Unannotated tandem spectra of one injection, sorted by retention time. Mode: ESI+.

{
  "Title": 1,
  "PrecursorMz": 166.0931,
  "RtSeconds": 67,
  "peak_list": [[84.9592,25],[107.0503,18],[120.0790,100],[121.0880,30],[124.0856,34],[124.9596,26],[125.0886,32],[125.9840,23],[131.0701,21],[135.9161,23],[139.1190,32],[151.0931,28],[162.0090,23],[166.0951,16]]
}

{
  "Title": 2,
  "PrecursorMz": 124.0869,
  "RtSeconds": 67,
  "peak_list": [[81.0684,69],[82.0252,39],[100.0343,43],[124.0848,100]]
}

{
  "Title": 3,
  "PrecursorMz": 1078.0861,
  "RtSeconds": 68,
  "peak_list": [[153.0602,17],[154.0456,19],[157.0454,17],[157.0838,100],[158.0809,19],[293.7233,20],[491.9781,14],[535.9622,17],[642.9821,15],[699.0254,17],[747.8555,15],[871.4412,17],[890.6054,15],[943.9991,28]]
}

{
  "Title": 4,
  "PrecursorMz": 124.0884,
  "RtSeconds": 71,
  "peak_list": [[95.0499,48],[106.9475,46],[110.0158,64],[111.0273,47],[120.9874,61],[124.0889,100]]
}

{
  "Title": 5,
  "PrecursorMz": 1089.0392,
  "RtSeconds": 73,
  "peak_list": [[167.0415,42],[168.0370,100],[170.0810,15],[171.0610,18],[171.1182,19],[578.9123,15],[647.5060,21],[673.3439,18],[780.7667,19],[882.2892,15],[919.8203,14],[922.0222,20],[944.0061,18],[1047.9250,17]]
}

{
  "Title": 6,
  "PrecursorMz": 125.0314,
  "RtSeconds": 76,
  "peak_list": [[84.9607,72],[106.9967,75],[107.0852,69],[125.0326,100]]
}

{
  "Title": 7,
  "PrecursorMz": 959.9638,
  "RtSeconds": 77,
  "peak_list": [[125.0351,13],[140.0678,9],[252.9369,10],[348.8661,9],[424.9304,9],[492.9661,14],[588.8265,9],[601.9567,9],[661.0058,8],[705.0295,9],[834.9092,9],[940.9697,15],[957.9945,29],[959.9594,100]]
}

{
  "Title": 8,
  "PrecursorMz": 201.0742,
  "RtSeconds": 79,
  "peak_list": [[111.0483,48],[131.0110,54],[132.9728,45],[136.9517,46],[158.9617,50],[159.0848,54],[159.9667,58],[176.9717,48],[177.9817,100],[179.0191,45],[180.0179,55],[184.9697,54],[185.1508,47],[201.0748,57]]
}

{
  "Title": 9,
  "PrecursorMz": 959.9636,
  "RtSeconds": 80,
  "peak_list": [[272.9443,10],[291.0821,9],[344.9305,10],[355.9151,11],[365.8390,9],[397.9309,9],[545.8094,12],[581.9490,11],[621.3115,9],[677.9585,8],[699.0411,9],[793.9982,10],[957.9873,20],[959.9677,100]]
}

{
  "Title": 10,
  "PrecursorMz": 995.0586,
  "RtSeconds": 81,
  "peak_list": [[229.9234,19],[254.9739,19],[321.9279,29],[362.6786,22],[528.9349,19],[545.9580,19],[568.9138,24],[586.7880,19],[684.7975,19],[883.8198,18],[922.0007,100],[923.0055,24],[924.0459,17],[978.2855,17]]
}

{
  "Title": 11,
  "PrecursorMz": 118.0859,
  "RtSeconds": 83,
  "peak_list": [[100.1218,18],[118.0853,100]]
}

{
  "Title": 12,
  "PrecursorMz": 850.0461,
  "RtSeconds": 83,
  "peak_list": [[246.9190,18],[283.0396,11],[319.9373,13],[321.9244,11],[347.9831,11],[453.9337,11],[523.9408,15],[619.0048,12],[676.0037,15],[695.9909,13],[747.5077,11],[807.9948,100],[808.9995,13],[850.0527,34]]
}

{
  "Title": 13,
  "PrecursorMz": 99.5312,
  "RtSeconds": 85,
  "peak_list": [[93.0182,100]]
}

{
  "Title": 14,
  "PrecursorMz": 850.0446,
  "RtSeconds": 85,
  "peak_list": [[227.9230,18],[230.9310,16],[249.0643,28],[251.9484,16],[299.9379,17],[319.9272,17],[462.8244,16],[472.9765,18],[563.9682,20],[638.8254,16],[675.9796,27],[807.9992,100],[809.0045,53],[850.0437,36]]
}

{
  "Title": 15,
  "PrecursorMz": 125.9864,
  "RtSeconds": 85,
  "peak_list": [[84.9678,50],[97.0292,52],[108.0439,68],[109.0256,95],[124.0347,100]]
}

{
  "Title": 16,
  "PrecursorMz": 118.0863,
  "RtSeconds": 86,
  "peak_list": [[78.0244,24],[118.0855,100]]
}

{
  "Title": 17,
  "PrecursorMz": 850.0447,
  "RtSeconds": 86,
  "peak_list": [[317.2265,10],[320.9194,10],[340.9327,11],[372.9837,12],[473.1147,10],[523.9453,11],[543.9464,19],[675.9880,15],[790.8646,10],[800.5317,13],[807.9968,100],[808.0811,12],[809.0051,15],[850.0427,44]]
}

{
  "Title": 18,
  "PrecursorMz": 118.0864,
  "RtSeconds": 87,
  "peak_list": [[95.0150,6],[118.0860,100]]
}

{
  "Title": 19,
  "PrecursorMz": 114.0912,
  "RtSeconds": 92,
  "peak_list": [[81.0165,16],[114.0912,100]]
}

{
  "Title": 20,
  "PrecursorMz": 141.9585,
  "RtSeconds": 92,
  "peak_list": [[81.9442,67],[83.0268,66],[101.9621,80],[102.0103,79],[102.0625,12],[107.9985,54],[113.9642,16],[114.0937,94],[116.0684,69],[120.9655,49],[125.0945,75],[130.0434,100]]
}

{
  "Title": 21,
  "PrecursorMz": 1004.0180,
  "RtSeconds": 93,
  "peak_list": [[84.0778,22],[183.1012,20],[249.0571,30],[397.6614,18],[475.1146,20],[505.9340,29],[536.8602,23],[789.9594,22],[814.0533,29],[943.2034,24],[943.9864,100],[944.1743,20],[944.9995,56],[945.9919,37]]
}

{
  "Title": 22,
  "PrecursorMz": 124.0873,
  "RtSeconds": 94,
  "peak_list": [[91.0255,59],[101.9280,42],[124.0863,100]]
}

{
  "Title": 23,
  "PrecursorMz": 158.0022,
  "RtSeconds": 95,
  "peak_list": [[81.8741,53],[97.0684,36],[106.9929,54],[107.9944,33],[116.9761,45],[118.0860,53],[131.0633,36],[139.9840,43],[140.0797,43],[141.9574,57],[142.9671,50],[146.9592,40],[153.8976,36],[157.9985,100]]
}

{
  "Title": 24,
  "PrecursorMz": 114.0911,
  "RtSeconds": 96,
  "peak_list": [[113.0599,12],[113.9589,16],[114.0556,10],[114.0916,100]]
}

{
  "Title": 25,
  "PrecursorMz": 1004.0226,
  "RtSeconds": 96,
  "peak_list": [[80.9486,12],[82.9424,15],[84.0818,15],[165.0723,16],[249.0697,10],[334.0927,12],[536.3123,10],[545.6146,16],[680.0101,12],[789.4177,12],[856.8502,10],[883.1053,18],[898.9543,13],[943.9930,100]]
}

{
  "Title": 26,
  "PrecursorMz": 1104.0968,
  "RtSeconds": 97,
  "peak_list": [[140.0679,9],[183.0986,100],[184.0993,17],[185.1066,10],[332.9419,7],[507.0167,8],[578.6451,7],[768.7112,8],[776.0201,11],[876.0012,7],[900.1766,10],[943.9939,8],[974.0192,7],[1005.9418,7]]
}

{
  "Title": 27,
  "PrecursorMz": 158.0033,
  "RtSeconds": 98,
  "peak_list": [[88.9325,28],[106.9933,50],[111.0818,23],[118.0558,26],[122.0173,41],[125.0029,100],[129.1022,24],[131.0884,36],[142.9885,39],[158.0010,40]]
}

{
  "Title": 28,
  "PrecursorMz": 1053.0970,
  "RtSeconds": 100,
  "peak_list": [[127.0975,25],[128.0743,23],[129.0529,75],[130.0526,24],[130.0888,32],[135.0531,26],[526.0543,30],[922.0082,100],[923.0054,27],[923.0616,23],[923.1039,23],[943.9930,33],[944.9869,24],[1020.2856,36]]
}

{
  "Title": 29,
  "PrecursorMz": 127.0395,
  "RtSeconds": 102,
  "peak_list": [[99.0802,28],[108.0439,18],[127.0372,100]]
}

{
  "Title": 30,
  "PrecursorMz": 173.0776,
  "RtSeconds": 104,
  "peak_list": [[84.9568,5],[97.0703,11],[114.0534,5],[139.9903,4],[142.0322,17],[143.9934,15],[146.0593,9],[152.0389,15],[153.0357,18],[163.8894,7],[164.1516,17],[173.0767,100]]
}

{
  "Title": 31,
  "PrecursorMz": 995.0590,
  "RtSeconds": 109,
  "peak_list": [[150.9697,23],[227.9230,23],[248.9159,27],[322.0030,23],[450.7292,23],[453.9424,23],[621.7875,29],[677.8967,24],[721.8560,22],[752.3256,26],[782.6183,28],[805.1562,23],[922.0043,100],[923.0018,35]]
}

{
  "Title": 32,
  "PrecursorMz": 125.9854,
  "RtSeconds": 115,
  "peak_list": [[108.0419,100]]
}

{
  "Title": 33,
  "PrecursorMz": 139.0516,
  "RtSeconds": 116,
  "peak_list": [[82.0270,74],[91.1184,42],[95.0538,39],[104.1171,33],[116.9610,41],[125.0485,35],[139.0525,100]]
}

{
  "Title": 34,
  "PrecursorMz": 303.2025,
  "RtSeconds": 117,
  "peak_list": [[76.0424,22],[112.1149,18],[113.0577,18],[163.0759,18],[175.1206,17],[176.0815,15],[182.1202,15],[184.0730,17],[205.0555,18],[226.1467,31],[267.1881,20],[274.7205,15],[286.1716,15],[303.2034,100]]
}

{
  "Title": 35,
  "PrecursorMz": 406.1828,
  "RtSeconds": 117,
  "peak_list": [[120.0664,46],[127.0862,53],[152.0658,62],[167.0729,42],[183.1108,100],[211.1057,45],[234.0710,50],[258.1100,55],[276.1820,41],[292.1207,50],[294.9202,43],[301.1315,48],[328.9745,45],[368.1504,42]]
}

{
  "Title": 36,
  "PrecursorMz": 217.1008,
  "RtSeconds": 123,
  "peak_list": [[83.0873,20],[120.9831,25],[123.0956,23],[136.9541,19],[144.0823,38],[145.0884,23],[172.1289,26],[173.0063,20],[174.9781,20],[176.0157,21],[181.0275,23],[183.1017,32],[203.0366,43],[217.1028,100]]
}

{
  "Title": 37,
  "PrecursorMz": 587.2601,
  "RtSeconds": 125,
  "peak_list": [[183.0421,65],[224.0384,21],[225.0661,20],[249.0164,21],[268.0991,27],[269.0862,22],[295.0912,22],[297.1478,43],[311.1589,27],[313.1176,100],[314.1175,33],[316.1159,26],[329.1119,23],[587.2640,41]]
}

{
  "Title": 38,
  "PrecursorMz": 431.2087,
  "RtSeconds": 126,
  "peak_list": [[111.0788,26],[129.0649,25],[130.0509,29],[147.0770,18],[148.0763,16],[183.0435,19],[201.0515,26],[221.0402,16],[239.1399,16],[257.1483,100],[275.1581,32],[310.1048,20],[373.1054,24],[415.0996,18]]
}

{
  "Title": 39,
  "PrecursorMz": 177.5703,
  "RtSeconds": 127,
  "peak_list": [[101.0589,14],[111.0797,10],[124.0080,15],[125.0520,14],[142.0149,12],[148.0529,12],[150.1257,14],[161.0969,10],[166.0627,100],[166.1211,10],[168.0585,13],[170.0617,14],[175.0687,47],[176.0656,12]]
}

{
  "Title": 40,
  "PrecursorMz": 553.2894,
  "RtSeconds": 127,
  "peak_list": [[129.0654,24],[147.0763,25],[162.0203,51],[163.0278,14],[257.1480,63],[258.1543,45],[259.1494,16],[262.1085,22],[275.1581,100],[276.1632,49],[277.1609,18],[279.1368,87],[280.1419,35],[297.1367,23]]
}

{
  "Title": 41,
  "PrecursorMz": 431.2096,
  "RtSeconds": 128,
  "peak_list": [[111.0803,31],[129.0626,16],[130.0483,26],[147.0752,52],[183.0433,21],[185.0223,25],[201.0549,35],[251.1035,15],[257.1501,100],[275.1590,60],[276.1210,34],[327.1266,16],[329.1112,24],[415.1042,15]]
}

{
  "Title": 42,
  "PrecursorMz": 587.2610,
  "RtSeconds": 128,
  "peak_list": [[183.0432,35],[184.0422,25],[201.0537,28],[251.0720,38],[268.0878,26],[269.0817,23],[297.1461,53],[313.1118,54],[314.1195,30],[329.1093,33],[371.1317,24],[415.1104,25],[501.1833,46],[587.2549,100]]
}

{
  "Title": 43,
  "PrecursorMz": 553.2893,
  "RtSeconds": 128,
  "peak_list": [[129.0615,22],[147.0755,20],[159.0873,17],[162.0226,55],[172.0663,17],[209.8169,18],[257.1476,67],[262.1107,36],[263.1140,38],[265.1194,20],[275.1607,100],[276.1632,35],[279.1364,75],[280.1109,18]]
}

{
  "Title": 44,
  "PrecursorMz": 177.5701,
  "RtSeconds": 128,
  "peak_list": [[83.0873,15],[89.0600,17],[97.9930,16],[99.0862,18],[117.0234,18],[119.0037,15],[148.0142,18],[148.0529,20],[157.0006,17],[160.0290,19],[162.0217,26],[166.0637,100],[170.0565,21],[175.0676,41]]
}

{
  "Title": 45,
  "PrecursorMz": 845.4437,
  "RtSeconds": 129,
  "peak_list": [[147.0822,12],[211.0742,14],[249.9075,11],[279.1322,26],[297.1415,100],[298.1462,25],[439.0815,14],[533.1221,15],[543.9629,13],[572.3036,18],[573.2765,18],[587.2534,26],[588.2580,17],[808.0003,17]]
}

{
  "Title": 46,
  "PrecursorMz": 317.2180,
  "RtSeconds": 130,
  "peak_list": [[111.0797,12],[127.0825,10],[130.0435,10],[130.0937,11],[150.0648,11],[155.1034,10],[172.1065,10],[191.0395,21],[215.1126,20],[231.0911,10],[233.0929,10],[299.2019,18],[300.2287,10],[317.2183,100]]
}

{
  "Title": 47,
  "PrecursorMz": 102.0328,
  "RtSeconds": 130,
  "peak_list": [[79.0167,100],[88.0225,77],[92.9856,22]]
}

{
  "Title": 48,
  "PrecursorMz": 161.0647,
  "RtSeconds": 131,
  "peak_list": [[100.9909,7],[120.0795,9],[125.0574,9],[126.0433,21],[132.0643,9],[139.0491,9],[143.9910,5],[145.0163,10],[148.0553,11],[152.0610,9],[153.8212,7],[161.0642,100]]
}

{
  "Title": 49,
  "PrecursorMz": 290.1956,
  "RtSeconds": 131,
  "peak_list": [[85.0281,27],[95.0480,13],[111.0776,13],[123.0460,21],[139.0357,26],[140.0514,13],[145.0463,25],[147.0460,18],[187.0763,12],[199.0653,21],[207.1418,13],[232.1803,16],[236.0186,21],[290.1976,100]]
}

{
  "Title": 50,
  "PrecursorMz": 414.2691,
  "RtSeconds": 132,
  "peak_list": [[81.0703,26],[133.0844,22],[162.0391,24],[174.1350,22],[177.1224,28],[239.1501,24],[258.1261,23],[279.1369,20],[281.0992,81],[283.1758,100],[284.1839,35],[315.0952,21],[329.1046,24],[352.0257,20]]
}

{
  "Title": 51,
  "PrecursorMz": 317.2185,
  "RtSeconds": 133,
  "peak_list": [[127.1065,10],[128.1058,10],[147.1159,11],[172.1092,17],[189.1315,17],[214.1175,12],[215.1120,17],[227.1824,11],[231.1410,13],[231.2072,10],[264.1685,13],[282.1941,10],[299.2110,9],[317.2192,100]]
}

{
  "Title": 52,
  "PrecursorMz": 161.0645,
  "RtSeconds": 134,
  "peak_list": [[86.0930,41],[114.9660,45],[131.9730,100],[141.9541,66],[143.0599,54],[143.9972,71],[159.1551,53],[161.0671,98]]
}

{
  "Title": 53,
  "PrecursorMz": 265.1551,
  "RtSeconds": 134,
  "peak_list": [[96.0448,43],[120.0839,90],[129.0638,38],[131.0475,36],[133.0668,52],[158.1160,43],[166.0777,39],[175.0229,40],[189.0665,58],[191.1605,49],[205.0899,47],[207.0761,50],[246.0640,53],[265.1513,100]]
}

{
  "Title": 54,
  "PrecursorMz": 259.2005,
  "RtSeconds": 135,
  "peak_list": [[112.0835,15],[130.0912,13],[132.1100,15],[156.1382,100],[157.1440,17],[170.1007,15],[196.0562,15],[216.0592,11],[216.9309,19],[240.1257,12],[243.1168,14],[253.1237,11],[257.2487,17],[259.2012,37]]
}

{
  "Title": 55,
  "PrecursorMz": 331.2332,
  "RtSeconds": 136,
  "peak_list": [[80.8860,22],[98.1033,20],[101.0689,22],[108.0502,24],[116.0685,18],[120.0816,19],[132.1055,27],[149.0595,21],[164.0753,23],[182.0802,21],[196.9981,23],[313.2069,25],[329.2382,27],[331.2310,100]]
}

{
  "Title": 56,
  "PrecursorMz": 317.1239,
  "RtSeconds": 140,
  "peak_list": [[91.0578,47],[133.0553,41],[137.0611,43],[153.0568,42],[178.0709,49],[181.0849,47],[182.0553,90],[185.0874,54],[197.0835,100],[209.0816,97],[216.0270,41],[248.0745,45],[281.0995,50],[307.0247,41]]
}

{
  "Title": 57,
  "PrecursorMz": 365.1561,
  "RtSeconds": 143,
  "peak_list": [[98.0678,12],[117.0901,9],[149.0196,9],[167.0679,9],[190.8692,9],[213.9780,8],[225.1138,8],[226.9727,8],[279.9014,7],[292.1176,8],[335.1328,8],[347.0309,8],[363.1636,6],[365.1565,100]]
}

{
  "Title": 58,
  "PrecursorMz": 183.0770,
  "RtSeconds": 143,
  "peak_list": [[113.0388,9],[113.9627,8],[117.0385,10],[123.0846,9],[126.0420,9],[141.9587,17],[142.9671,9],[143.9958,9],[152.0610,10],[159.9694,21],[161.0635,41],[163.0278,15],[172.1106,8],[183.0764,100]]
}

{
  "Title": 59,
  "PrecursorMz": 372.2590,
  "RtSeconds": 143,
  "peak_list": [[104.1086,62],[132.8605,43],[133.0824,61],[183.0767,79],[185.0806,41],[200.1579,38],[202.0551,41],[211.0915,50],[239.1514,54],[240.2581,41],[258.1134,49],[273.9635,38],[327.1943,100],[328.9496,41]]
}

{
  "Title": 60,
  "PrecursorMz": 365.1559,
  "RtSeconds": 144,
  "peak_list": [[116.1156,17],[129.1044,13],[159.1024,13],[163.0837,14],[175.0570,15],[207.9351,16],[230.9099,16],[235.9668,14],[250.0840,17],[317.9919,15],[347.1753,15],[363.0613,14],[363.1371,15],[365.1594,100]]
}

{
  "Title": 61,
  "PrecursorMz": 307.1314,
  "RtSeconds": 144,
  "peak_list": [[76.0197,29],[79.8933,30],[98.0580,26],[117.0901,27],[130.0934,26],[134.8891,25],[137.0564,26],[162.0224,29],[179.0468,68],[214.0899,39],[249.1324,28],[255.9685,27],[305.1713,37],[307.1325,100]]
}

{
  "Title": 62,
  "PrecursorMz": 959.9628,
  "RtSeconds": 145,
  "peak_list": [[129.0548,23],[289.1591,17],[372.9954,21],[375.1523,21],[506.0325,23],[515.0110,18],[576.1852,18],[668.0729,21],[787.7988,19],[790.0154,21],[805.9576,18],[889.8645,26],[940.9705,17],[959.9594,100]]
}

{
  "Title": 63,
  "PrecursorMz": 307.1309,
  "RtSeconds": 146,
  "peak_list": [[87.0417,31],[111.0797,28],[118.0860,33],[144.0101,100],[162.0219,38],[163.0253,38],[167.1090,33],[179.0470,57],[214.0948,33],[238.0784,31],[239.0856,40],[253.1933,36],[288.1391,33],[305.1530,31]]
}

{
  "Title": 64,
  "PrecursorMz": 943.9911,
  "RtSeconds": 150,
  "peak_list": [[97.9005,18],[166.1570,15],[322.1956,15],[344.1004,15],[386.9835,14],[400.8828,15],[411.9634,14],[470.9770,16],[486.3638,13],[507.0032,14],[550.2072,16],[746.0193,14],[770.7572,17],[943.9859,100]]
}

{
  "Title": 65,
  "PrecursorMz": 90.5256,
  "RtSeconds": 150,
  "peak_list": [[87.0009,37],[90.5255,100]]
}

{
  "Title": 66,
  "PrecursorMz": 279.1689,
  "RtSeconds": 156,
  "peak_list": [[86.0959,99],[89.0581,28],[90.9781,36],[101.0589,37],[149.0215,46],[157.0803,45],[167.1039,40],[183.9087,28],[186.9268,37],[226.0153,37],[233.1425,40],[239.1224,30],[277.1080,32],[279.1663,100]]
}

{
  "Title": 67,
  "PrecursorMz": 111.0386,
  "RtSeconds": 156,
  "peak_list": [[77.9963,91],[87.0083,79],[95.0480,69],[97.0781,25],[99.0150,100]]
}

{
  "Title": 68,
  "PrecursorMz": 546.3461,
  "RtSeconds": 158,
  "peak_list": [[89.0604,20],[177.1155,35],[205.0272,21],[208.1358,20],[221.1349,22],[245.0764,23],[265.1662,20],[276.9460,22],[298.8148,22],[365.1514,20],[369.9724,21],[415.2531,100],[416.2571,45],[499.1631,28]]
}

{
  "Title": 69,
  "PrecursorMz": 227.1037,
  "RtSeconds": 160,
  "peak_list": [[145.9897,10],[153.0849,14],[163.9378,13],[166.0930,10],[174.0616,9],[183.0795,15],[184.9697,12],[187.0546,5],[193.0837,9],[196.0840,15],[205.0927,13],[207.0498,9],[211.1175,9],[227.1024,100]]
}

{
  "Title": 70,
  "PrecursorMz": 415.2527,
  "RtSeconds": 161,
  "peak_list": [[118.0881,50],[119.9249,45],[133.0507,39],[133.0851,63],[166.0904,46],[193.0919,38],[221.1378,37],[243.1569,44],[262.0372,46],[299.1000,43],[368.9827,38],[377.0412,41],[395.2589,37],[415.2578,100]]
}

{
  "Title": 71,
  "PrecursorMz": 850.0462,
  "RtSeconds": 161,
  "peak_list": [[175.9828,14],[238.9503,14],[248.9096,16],[287.9805,19],[297.9254,14],[343.9271,17],[361.1548,15],[539.2098,15],[548.0504,14],[561.9590,14],[576.0705,14],[674.5417,16],[807.9986,100],[809.0018,21]]
}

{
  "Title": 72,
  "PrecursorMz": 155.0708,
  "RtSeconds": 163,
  "peak_list": [[81.0681,49],[85.0654,100],[109.0615,36],[127.0759,96],[137.0889,24],[142.0345,47],[155.0722,61]]
}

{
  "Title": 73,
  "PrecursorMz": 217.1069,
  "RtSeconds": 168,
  "peak_list": [[101.0588,18],[123.1132,20],[128.0810,21],[135.0461,16],[139.0791,15],[155.0687,28],[160.0540,22],[173.0830,37],[174.0641,17],[189.0843,22],[199.0961,21],[201.0475,18],[201.1123,18],[217.1050,100]]
}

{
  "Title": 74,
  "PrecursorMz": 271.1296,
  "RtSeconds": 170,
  "peak_list": [[152.0596,8],[153.0921,8],[161.0632,13],[166.0930,9],[173.8124,7],[174.0719,7],[205.0840,7],[218.1092,7],[227.1043,10],[233.0701,22],[240.1161,11],[249.1186,19],[263.1451,8],[271.1291,100]]
}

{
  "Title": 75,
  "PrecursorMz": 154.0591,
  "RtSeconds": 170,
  "peak_list": [[83.0492,19],[95.0305,20],[95.9279,15],[109.0463,6],[121.0451,23],[122.0435,15],[127.0360,34],[127.0768,34],[128.0359,23],[131.0405,15],[141.0482,17],[142.0557,17],[151.0405,19],[154.0583,100]]
}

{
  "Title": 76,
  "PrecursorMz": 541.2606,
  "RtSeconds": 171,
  "peak_list": [[145.1046,6],[219.0952,6],[231.9621,6],[299.0689,6],[309.8943,6],[370.9784,6],[387.1710,7],[480.4501,9],[498.4895,13],[501.1162,8],[507.4908,19],[507.9969,8],[519.0107,6],[541.2614,100]]
}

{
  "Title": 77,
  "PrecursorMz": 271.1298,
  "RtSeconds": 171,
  "peak_list": [[140.0490,12],[144.0749,10],[147.0628,8],[166.0826,10],[186.9212,10],[205.0925,11],[210.1192,8],[214.0330,11],[215.0754,8],[227.1103,11],[233.0715,10],[249.1177,21],[249.1510,22],[271.1279,100]]
}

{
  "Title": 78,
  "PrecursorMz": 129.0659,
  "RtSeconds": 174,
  "peak_list": [[83.0623,28],[102.0626,13],[102.0967,16],[113.1192,14],[120.0186,18],[129.0642,100]]
}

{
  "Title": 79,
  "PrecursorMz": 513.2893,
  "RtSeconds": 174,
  "peak_list": [[95.0480,7],[101.0710,7],[111.0791,12],[129.0645,47],[137.0611,7],[147.0786,11],[181.0486,16],[194.1182,7],[204.0465,8],[251.1183,9],[257.1492,100],[258.1485,15],[301.1250,8],[511.2556,8]]
}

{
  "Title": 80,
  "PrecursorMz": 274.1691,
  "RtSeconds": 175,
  "peak_list": [[77.0704,12],[89.0577,29],[97.9969,13],[102.0669,16],[108.0749,11],[111.0796,28],[133.0858,100],[154.0974,15],[155.0977,19],[175.0701,14],[177.1136,11],[194.0461,12],[199.1242,20],[216.1409,11]]
}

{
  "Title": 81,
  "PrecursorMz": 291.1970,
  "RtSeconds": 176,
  "peak_list": [[89.0599,65],[101.0568,32],[102.0671,48],[111.0743,23],[133.0871,72],[155.0959,23],[177.1114,40],[189.0390,35],[199.1239,40],[218.0956,38],[271.1321,74],[274.1663,100],[275.1674,35],[285.1605,31]]
}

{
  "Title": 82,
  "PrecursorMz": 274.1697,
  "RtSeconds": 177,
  "peak_list": [[89.0585,50],[99.0466,37],[102.0670,56],[111.0758,100],[142.0155,39],[154.1221,40],[155.1001,62],[174.0458,38],[176.8421,35],[177.1118,42],[178.0071,41],[238.7720,37],[239.1131,45],[239.1531,40]]
}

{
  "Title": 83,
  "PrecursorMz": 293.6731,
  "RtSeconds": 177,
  "peak_list": [[89.0570,83],[99.0446,40],[117.0922,43],[133.0841,66],[144.0816,54],[166.0839,100],[177.1092,44],[188.1038,38],[205.0869,40],[218.1034,46],[249.1166,89],[260.2030,41],[271.1284,37],[285.1579,75]]
}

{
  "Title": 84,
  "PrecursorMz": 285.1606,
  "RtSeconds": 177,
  "peak_list": [[82.0252,47],[89.0589,88],[97.0644,55],[112.0834,52],[130.0503,49],[133.0828,100],[144.0721,47],[156.0778,48],[157.1002,53],[158.0784,55],[211.1521,52],[215.1251,47],[238.0323,60],[265.1322,48]]
}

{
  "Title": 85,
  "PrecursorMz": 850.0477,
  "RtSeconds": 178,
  "peak_list": [[209.0775,20],[227.9221,28],[247.9290,20],[280.7934,19],[336.0432,23],[337.9371,18],[451.9438,19],[543.9634,30],[596.3178,18],[675.9825,28],[749.2264,20],[807.9960,100],[808.9971,28],[850.0416,64]]
}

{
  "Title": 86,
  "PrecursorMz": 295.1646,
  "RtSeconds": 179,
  "peak_list": [[89.0597,43],[95.0577,17],[117.0966,15],[124.0835,17],[131.0474,14],[131.0724,15],[133.0860,100],[134.0897,17],[139.0479,23],[155.1010,15],[173.1475,14],[221.1319,17],[243.1530,15],[295.1634,58]]
}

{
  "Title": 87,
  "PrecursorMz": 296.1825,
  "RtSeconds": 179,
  "peak_list": [[80.0543,15],[87.0473,15],[89.0588,74],[102.0674,18],[124.0787,40],[125.0886,15],[133.0857,100],[151.0967,14],[155.0972,40],[168.1122,16],[177.1130,50],[199.1270,14],[221.1377,24],[222.1424,21]]
}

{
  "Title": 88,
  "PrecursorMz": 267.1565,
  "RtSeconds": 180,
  "peak_list": [[99.0447,17],[129.9188,20],[133.0851,14],[177.1013,17],[199.0681,13],[209.0660,20],[219.0292,20],[231.0609,12],[233.0292,18],[235.2984,6],[245.1168,6],[249.1481,18],[265.2423,11],[267.1553,100]]
}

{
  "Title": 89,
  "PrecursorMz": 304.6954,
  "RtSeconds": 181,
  "peak_list": [[80.0550,21],[89.0589,52],[118.0838,20],[124.0834,20],[133.0871,100],[155.1048,23],[162.0246,67],[166.0852,19],[177.1114,94],[178.1212,22],[199.1251,31],[285.1826,20],[290.1436,51],[296.1829,66]]
}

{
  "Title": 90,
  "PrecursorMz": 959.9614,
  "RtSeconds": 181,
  "peak_list": [[290.0453,33],[344.0487,21],[478.2437,21],[499.1914,21],[573.9825,22],[607.1771,22],[677.0066,18],[705.2251,19],[827.9853,25],[919.3026,22],[940.9883,26],[957.9698,28],[958.0134,25],[959.9614,100]]
}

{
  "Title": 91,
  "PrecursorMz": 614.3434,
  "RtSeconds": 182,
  "peak_list": [[133.0989,7],[172.0663,7],[281.1400,8],[337.0570,9],[369.7966,9],[415.9190,8],[442.2279,9],[480.9780,8],[496.1452,10],[547.2133,8],[598.3002,8],[611.3855,8],[612.7498,9],[614.3453,100]]
}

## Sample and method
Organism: Homo sapiens
Acquired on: maXis
Sample: clinical group: healthy; method: C18 positive ESI, maXis Q-TOF; treatment: common beauty products applied; material: skin swab, Armpit; time: week 4
Data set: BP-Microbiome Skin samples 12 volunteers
